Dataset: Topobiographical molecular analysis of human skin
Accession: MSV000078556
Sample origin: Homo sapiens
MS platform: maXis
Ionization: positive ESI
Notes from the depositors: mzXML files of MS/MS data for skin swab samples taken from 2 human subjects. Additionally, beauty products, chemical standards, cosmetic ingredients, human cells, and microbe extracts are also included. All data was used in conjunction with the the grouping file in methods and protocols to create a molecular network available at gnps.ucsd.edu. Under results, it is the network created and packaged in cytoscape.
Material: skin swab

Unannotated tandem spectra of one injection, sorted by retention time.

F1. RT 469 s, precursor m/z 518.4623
strong (>30%): 227.1292 245.1380 313.2729 483.3661
medium (5-30%): 107.0855 125.0961 135.0830 171.1012 177.0919 246.1413 314.2741 323.2949 484.3685 516.3522

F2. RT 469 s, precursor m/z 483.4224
strong (>30%): 123.0752 124.0787 131.0031 141.1116 171.1016 178.9975 227.1297 227.2025 294.1509 371.7880 447.3404 451.3444 463.1511 481.3482

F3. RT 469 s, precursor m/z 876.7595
strong (>30%): 116.0578 130.1080 133.0860 137.0940 227.1456 313.3114 337.0988 347.2004 513.3563 529.3515 859.6420 860.6249 860.6446
medium (5-30%): 149.0614

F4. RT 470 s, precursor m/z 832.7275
strong (>30%): 177.1145 231.2030 357.3258 815.6098 816.6335
medium (5-30%): 173.1721 179.1154 185.1303 186.1245 232.1927 298.7446 329.2369 337.1002 523.3626

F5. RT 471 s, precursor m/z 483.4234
strong (>30%): 189.1066 227.1287 239.2330 435.3640 436.3741 480.3992 481.3621
medium (5-30%): 97.1039 109.0678 124.0455 141.1184 149.1367 171.1013 445.3715

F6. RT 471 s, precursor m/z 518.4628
strong (>30%): 227.1259 245.1384 313.2720 483.3668 484.3733
medium (5-30%): 109.1010 228.1300 251.1618 309.2804 310.2708 314.2718 363.1931 485.3826 503.3987

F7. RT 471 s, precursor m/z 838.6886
strong (>30%): 133.1029 233.1815 298.7360 310.2848 337.1029 347.2784 349.2487 433.3376 523.3594 834.6481 835.5732 835.6351
medium (5-30%): 270.2141 485.2467

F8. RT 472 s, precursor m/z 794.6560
strong (>30%): 133.0841 277.2514 337.1068 365.1292 383.3084 477.3449 479.2909 485.2482 774.5942 790.6132 791.6179
medium (5-30%): 191.1065 269.1701 385.2479

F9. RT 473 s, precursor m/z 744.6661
strong (>30%): 727.5562 728.5574
medium (5-30%): 133.0851 177.1119 221.1359 265.1634 309.1914 313.3095 314.3155 337.1033 353.2149 357.3340 503.3020 729.5626

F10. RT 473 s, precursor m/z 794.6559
strong (>30%): 95.0475 140.9952 165.0945 205.7823 213.1837 269.2475 280.2555 337.1012 367.1329 449.3219 481.3539 629.4067 702.0330 791.6098

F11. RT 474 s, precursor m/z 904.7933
strong (>30%): 115.1108 173.1533 231.1961 289.2373 331.2094 603.3682 887.6734 888.6904 902.6284
medium (5-30%): 107.0915 117.0901 133.0592 234.1782 586.4482

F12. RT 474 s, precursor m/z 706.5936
strong (>30%): 365.1350
medium (5-30%): 105.0356 163.0745 295.2176 366.1411 367.1428 377.3270 674.4352 685.5541 686.5582 702.5592 703.4827 703.5685 704.1915

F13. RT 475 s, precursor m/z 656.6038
strong (>30%): 639.5027 640.5055
medium (5-30%): 133.0841 177.1123 221.1362 225.2556 265.1704 269.2826 313.3074 314.3165 357.3336 358.3394 415.2519 641.5115

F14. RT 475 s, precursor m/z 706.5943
strong (>30%): 365.1349 366.1380 703.5698
medium (5-30%): 109.0615 133.0806 337.1008 377.3195 409.2943 415.8165 632.0133 685.5374 691.5309 702.5613 704.5723

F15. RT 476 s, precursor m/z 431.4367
strong (>30%): 395.3662 413.3778 414.3812
medium (5-30%): 96.0640 119.0868 128.9561 149.1367 205.1610 215.1857 229.1938 396.3648 412.3514 415.3834 429.3740

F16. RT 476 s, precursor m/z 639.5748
strong (>30%): 133.0844 177.1113 221.1389 313.3132 314.3092 357.3340 415.2553 416.2537 595.4816 596.5023 637.4287
medium (5-30%): 175.0917 225.2574 265.1618

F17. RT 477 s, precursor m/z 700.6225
strong (>30%): 336.3025 337.2585 414.2978 683.5316 684.5247
medium (5-30%): 105.0460 193.1199 243.1320 282.2866 283.2629 293.1952 395.3565 698.3350 698.5513

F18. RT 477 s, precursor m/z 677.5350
strong (>30%): 337.1042 365.1333
medium (5-30%): 145.1011 149.0615 215.1509 251.1210 324.1685 338.1060 366.1444 631.4575 635.4606 674.5836 675.4533 675.5019

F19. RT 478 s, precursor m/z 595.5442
strong (>30%): 133.0859 177.1112 313.3108 371.2262
medium (5-30%): 111.1171 134.0892 221.1399 226.2595 265.1633 269.2811 309.1974 314.3122 327.2004 373.2234

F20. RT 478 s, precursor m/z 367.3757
strong (>30%): 365.1372
medium (5-30%): 105.0712 133.0984 145.1029 147.1151 159.1164 160.1207 173.1311 255.2067
weak (<5%): 119.0853 187.1456 199.1458 241.1938 247.2402

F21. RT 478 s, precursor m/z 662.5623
strong (>30%): 91.8989 117.0862 137.1033 173.1434 179.1264 327.2306 328.7430 337.1024 353.2397 365.1366 447.2901 541.4006 659.4472 660.4857

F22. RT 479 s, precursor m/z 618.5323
strong (>30%): 95.0843 177.1004 215.1419 255.2302 293.2511 351.3434 381.2904 562.3750 598.4915 615.4348 616.0892 616.4293 616.5617 616.7852

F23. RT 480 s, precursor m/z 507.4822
strong (>30%): 133.0862 177.1117 239.1475 283.1731 313.3120 427.3421
medium (5-30%): 125.1284 178.1137 225.2551 269.2844 284.1737 357.3365 419.3745 428.3496

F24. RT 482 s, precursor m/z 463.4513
strong (>30%): 133.0867 177.1115 239.1492
medium (5-30%): 127.1504 155.1788 195.1231 221.1376 225.2590 240.1550 241.1464 269.2840 313.3081 357.3361 419.3744

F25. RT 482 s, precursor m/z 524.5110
strong (>30%): 507.4251 508.4306
medium (5-30%): 133.0856 177.1138 178.1167 221.1394 265.1622 283.1755 313.3079 509.4329 522.5988
weak (<5%): 117.0896 239.1458 284.1774

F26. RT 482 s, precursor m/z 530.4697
strong (>30%): 227.1237 528.4320 528.9107
medium (5-30%): 98.0975 108.0774 109.0884 133.0845 227.2084 228.1354 233.1722 239.1306 250.2581 513.4191 528.5968

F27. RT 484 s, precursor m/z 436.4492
strong (>30%): 195.1229 419.3731
medium (5-30%): 133.0863 177.1109 196.1248 313.3083 420.3735
weak (<5%): 117.0896 151.0950 225.2540 269.2852 314.3065 421.3833 422.3863

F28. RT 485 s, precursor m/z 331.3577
strong (>30%): 149.0593
medium (5-30%): 105.0334 107.0694 108.0753 150.0625
weak (<5%): 75.0461 89.0582 106.0366 113.1333 140.9905 155.1128 242.0293 261.1858 288.1965

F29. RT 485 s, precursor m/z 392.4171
strong (>30%): 133.0855 151.0966 375.3464
medium (5-30%): 123.1259 171.1216 188.1618 195.1187 199.1438 225.2564 254.1927 295.2465 313.3108 376.3506 377.3535

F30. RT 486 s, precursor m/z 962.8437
strong (>30%): 173.1533 231.1916 289.2406 483.3672 945.7059
medium (5-30%): 115.1087 251.1239 287.0837 447.3571 506.3480 563.4131 576.4093 576.4427 959.6226
